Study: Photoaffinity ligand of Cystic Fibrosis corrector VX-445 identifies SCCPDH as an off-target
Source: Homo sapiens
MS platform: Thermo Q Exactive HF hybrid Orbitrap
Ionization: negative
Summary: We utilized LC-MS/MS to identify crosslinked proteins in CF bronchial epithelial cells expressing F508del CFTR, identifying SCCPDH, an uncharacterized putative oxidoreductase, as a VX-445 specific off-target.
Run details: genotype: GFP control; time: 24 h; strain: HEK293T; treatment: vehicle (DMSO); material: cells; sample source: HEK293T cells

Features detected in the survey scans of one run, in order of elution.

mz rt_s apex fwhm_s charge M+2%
116.035 137 7.9e4 5 - -
106.040 137 6.3e4 1 - -
137.035 138 7.2e4 7 - -
106.040 139 8.6e4 1 - -
117.019 139 6.1e4 13 - -
93.046 139 4.8e4 7 - -
135.010 139 1.0e5 1 - -
220.065 139 3.3e4 7 - -
73.029 139 2.5e4 9 - -
231.029 139 7.3e4 7 - -
98.025 139 2.5e4 6 - -
132.012 140 3.3e4 17 - -
124.121 140 6.1e4 5 - -
167.127 140 2.2e4 4 - -
230.033 141 5.4e4 8 - -
136.862 141 2.7e4 3 - -
178.018 141 4.2e4 17 - -
106.040 142 9.5e4 1 - -
107.012 143 2.2e4 17 - -
138.987 144 2.5e4 16 - -
203.056 144 4.3e4 6 - -
162.838 145 5.0e4 19 - -
171.046 145 2.4e4 5 - -
135.010 145 5.7e4 2 - -
160.935 145 4.6e4 20 - -
173.045 145 7.7e4 8 - -
160.841 145 5.5e4 18 - -
161.024 145 2.8e4 2 - -
203.034 146 2.1e5 2 1 34
202.038 146 1.8e5 2 - -
201.042 146 4.9e4 2 - -
171.946 146 4.1e4 2 - -
159.027 146 9.1e4 2 - -
133.031 146 6.3e4 2 - -
237.005 146 5.9e4 2 - -
158.031 146 4.4e4 2 - -
179.033 146 3.6e4 2 - -
177.038 146 3.2e4 2 - -
204.034 146 2.2e4 2 - -
197.807 146 2.2e4 3 - -
201.038 146 1.8e5 1 - -
145.050 146 7.9e4 11 - -
275.056 146 3.4e4 1 - -
236.009 146 3.2e4 2 - -
274.060 146 2.3e4 2 - -
232.048 147 5.1e4 3 - -
106.041 147 5.8e4 1 - -
233.044 147 8.5e4 4 - -
240.990 148 2.3e4 4 - -
541.031 148 2.2e4 2 - -
114.024 148 2.0e5 3 - -
161.026 148 1.8e5 9 - -
192.989 148 4.1e4 4 - -
116.995 148 3.7e4 9 - -
337.029 148 3.5e4 2 - -
236.971 148 3.1e4 2 - -
353.004 148 2.9e4 3 - -
304.987 148 2.5e4 3 - -
443.016 148 2.3e4 2 - -
495.029 148 2.4e4 2 - -
385.011 148 2.3e4 3 - -
188.949 149 7.2e4 9 - -
415.021 149 3.3e4 3 - -
373.010 149 7.7e4 8 - -
447.184 149 4.4e4 3 - -
387.026 149 4.0e4 3 - -
135.026 149 1.9e5 12 - -
405.017 149 5.9e4 7 - -
144.959 149 4.6e4 3 - -
319.002 149 4.1e4 6 - -
234.976 149 1.0e5 11 - -
455.014 149 5.1e4 2 - -
448.180 150 7.7e4 3 - -
308.998 150 5.6e4 30 - -
218.449 150 3.1e4 2 - -
437.023 150 7.2e4 4 - -
325.008 150 7.0e4 6 - -
202.041 150 6.5e4 9 - -
774.531 150 5.1e4 3 - -
423.008 150 5.0e4 16 - -
239.003 150 5.0e4 4 - -
180.989 150 4.4e4 10 - -
247.000 150 3.7e4 12 - -
255.026 150 3.2e4 3 - -
89.232 150 6.8e4 6 - -
293.033 150 4.4e4 1 - -
192.001 150 4.4e4 2 - -
925.701 150 3.1e4 2 - -
71.014 150 2.0e5 6 - -
231.967 150 1.5e5 5 - -
88.818 150 8.7e4 7 - -
788.546 150 8.5e4 9 - -
170.987 150 6.2e4 14 - -
134.030 150 5.4e4 11 - -
162.982 150 4.2e4 4 - -
786.531 150 3.9e4 9 - -
192.998 151 1.0e5 7 - -
401.005 151 5.0e4 21 - -
236.971 151 4.1e4 2 - -
760.515 151 9.7e4 9 1 -
